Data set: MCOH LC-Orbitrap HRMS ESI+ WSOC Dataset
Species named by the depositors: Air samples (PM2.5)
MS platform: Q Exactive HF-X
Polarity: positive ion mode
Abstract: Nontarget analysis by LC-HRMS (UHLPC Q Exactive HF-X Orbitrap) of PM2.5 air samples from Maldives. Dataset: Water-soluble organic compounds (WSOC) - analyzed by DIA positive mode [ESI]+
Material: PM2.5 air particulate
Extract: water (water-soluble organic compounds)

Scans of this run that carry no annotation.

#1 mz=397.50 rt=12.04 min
strong (>30%): 59.061
medium (5-30%): 89.066 133.086 177.112
weak (<5%): 102.094 91.059 155.099 79.059 87.050 81.077

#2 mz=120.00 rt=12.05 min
strong (>30%): 91.059 81.077 98.987 60.045 79.059 58.065 65.039 105.071 67.054 59.073 55.054
medium (5-30%): 118.086 95.053 53.039 51.023 50.015 108.082 93.074

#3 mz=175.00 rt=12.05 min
strong (>30%): 98.987
medium (5-30%): 57.070 62.963 55.055 91.059 93.074 81.077 107.087 105.071 83.093 80.981 167.055 65.039 149.045 72.044 79.059 119.049 67.054

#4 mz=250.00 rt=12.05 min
strong (>30%): 59.061 91.059 88.082 65.039 79.059 115.054 95.053
medium (5-30%): 81.077 107.087 93.074 53.039 123.080 95.090 55.055 105.071 121.101 67.054 119.086

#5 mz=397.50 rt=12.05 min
strong (>30%): 59.061
medium (5-30%): 89.066 133.086 177.112
weak (<5%): 91.059 102.094 155.099 79.059

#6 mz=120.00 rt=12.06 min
strong (>30%): 91.059 81.077 60.045 98.988 79.059 105.071 58.065 65.039 55.055 67.054
medium (5-30%): 59.073 118.086 95.053 53.039 51.023 50.015 105.046 93.074

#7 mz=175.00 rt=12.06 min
strong (>30%): 98.988
medium (5-30%): 91.059 55.055 57.070 93.074 167.055 81.077 62.963 107.087 149.045 105.071 83.093 65.039 72.044 79.059 95.090 95.053 119.086

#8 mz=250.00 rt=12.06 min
strong (>30%): 88.082 59.061 91.059
medium (5-30%): 79.059 115.054 55.055 65.039 95.053 123.080 81.077 93.074 105.071 107.087 95.090 53.039 119.086 67.054 121.101

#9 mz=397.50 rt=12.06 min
strong (>30%): 59.061
medium (5-30%): 89.066 133.086 177.112
weak (<5%): 91.059 79.059 102.094 155.099

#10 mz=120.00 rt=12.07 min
strong (>30%): 91.059 81.077 60.045 58.065 79.059 105.071 65.039 67.054 98.987 59.073 55.055
medium (5-30%): 118.086 95.053 53.039 51.023 50.015 105.046 93.074

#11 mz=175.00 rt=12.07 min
strong (>30%): 98.987
medium (5-30%): 91.059 167.055 149.045 55.055 93.074 81.077 72.044 105.071 57.070 83.093 107.087 65.039 138.993 62.963 79.059 119.086 67.054

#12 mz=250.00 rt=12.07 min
strong (>30%): 88.082 59.061
medium (5-30%): 91.059 55.055 123.080 115.054 79.059 83.093 65.039 95.053 93.074 81.077 161.132 105.071 159.117 107.087 95.090 119.085

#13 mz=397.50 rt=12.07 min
strong (>30%): 59.061
medium (5-30%): 89.066 133.086
weak (<5%): 177.112 91.059 79.059 102.094

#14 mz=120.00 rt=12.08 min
strong (>30%): 91.059 81.077 60.045 58.065 79.059 105.071 65.039 59.073 98.987 55.055 67.054
medium (5-30%): 118.086 53.039 95.053 51.023 105.046 50.015 93.074

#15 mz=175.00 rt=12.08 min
strong (>30%): 98.988 72.044
medium (5-30%): 91.059 55.055 167.055 149.045 93.074 83.093 105.071 81.077 89.077 107.087 65.039 119.086 57.070 115.054 131.086 67.054

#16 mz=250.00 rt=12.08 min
strong (>30%): 88.082 59.061
medium (5-30%): 91.059 55.055 123.080 114.055 83.093 161.132 115.054 159.117 79.059 65.039 70.065 105.071 93.074 119.086 81.077 95.053

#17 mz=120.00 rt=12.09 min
strong (>30%): 91.059 60.045 58.065 81.077 105.071 79.059 65.039 59.073 67.054 55.054 118.086
medium (5-30%): 98.987 95.053 53.039 105.046 51.023 50.015 93.074

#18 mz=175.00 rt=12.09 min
strong (>30%): 72.044 98.987 89.077 83.093 55.055
medium (5-30%): 91.059 93.074 105.071 149.045 167.055 81.077 65.039 107.087 119.085 57.070 131.085 67.054 115.054

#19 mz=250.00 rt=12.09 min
strong (>30%): 88.082 59.061
medium (5-30%): 91.059 55.055 123.080 83.093 114.055 159.117 161.132 70.065 115.054 93.074 213.160 105.071 119.086 65.039 79.059 81.077

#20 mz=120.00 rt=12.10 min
strong (>30%): 91.059 60.045 58.065 105.071 81.077 59.073 79.059 65.039 55.054 67.054 118.086
medium (5-30%): 95.053 98.987 53.039 105.046 50.015 51.023 93.074

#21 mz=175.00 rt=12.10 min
strong (>30%): 72.044 89.077 83.093 55.055
medium (5-30%): 98.987 171.149 91.059 93.074 105.071
weak (<5%): 81.077 119.086 73.048 149.045 131.085 107.087 133.101 65.039 79.059

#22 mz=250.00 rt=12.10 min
strong (>30%): 88.082 59.061
medium (5-30%): 91.059 55.055 123.080 83.093 161.132 114.055 159.117 70.065 213.160 115.054 105.071 65.039 79.059 119.086 203.143 93.074

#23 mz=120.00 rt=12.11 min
strong (>30%): 91.059 58.065 105.071 60.045 79.059 65.039 81.077 59.073 67.054 118.086 55.055
medium (5-30%): 95.053 53.039 98.988 51.023 105.046 50.015 108.082

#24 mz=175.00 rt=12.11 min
strong (>30%): 72.044 89.077 83.093 55.055
medium (5-30%): 171.149 98.988
weak (<5%): 73.048

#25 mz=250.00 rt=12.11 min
strong (>30%): 88.082 59.061
medium (5-30%): 91.059 55.055 83.093 123.080 114.055 161.132 159.117 70.065 115.054 105.071 65.039 81.077 93.074 119.086 213.160 79.059

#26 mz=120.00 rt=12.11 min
strong (>30%): 91.059 58.065 60.045 105.071 59.073 79.059 65.039 81.077 67.054 118.086 55.055
medium (5-30%): 95.053 53.039 105.046 51.023 98.988 108.082 50.015

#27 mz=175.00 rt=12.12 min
strong (>30%): 72.044 89.077 83.093 55.054
medium (5-30%): 171.149
weak (<5%): 73.048

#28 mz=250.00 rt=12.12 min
strong (>30%): 88.082 59.061
medium (5-30%): 91.059 123.080 55.054 114.055 83.093 115.054 70.065 161.132 159.117 79.059 105.071 119.085 93.074 65.039 95.053 53.039

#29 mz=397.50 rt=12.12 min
strong (>30%): 59.061 171.149
medium (5-30%): 72.044 55.054 172.153
weak (<5%): 193.131 91.059 89.077 89.066 133.086 79.059 317.193

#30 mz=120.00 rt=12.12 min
strong (>30%): 91.059 60.045 58.065 105.071 59.073 79.059 65.039 81.077 118.086 55.054 67.054
medium (5-30%): 95.053 53.039 51.023 105.046 93.061 108.082 98.987
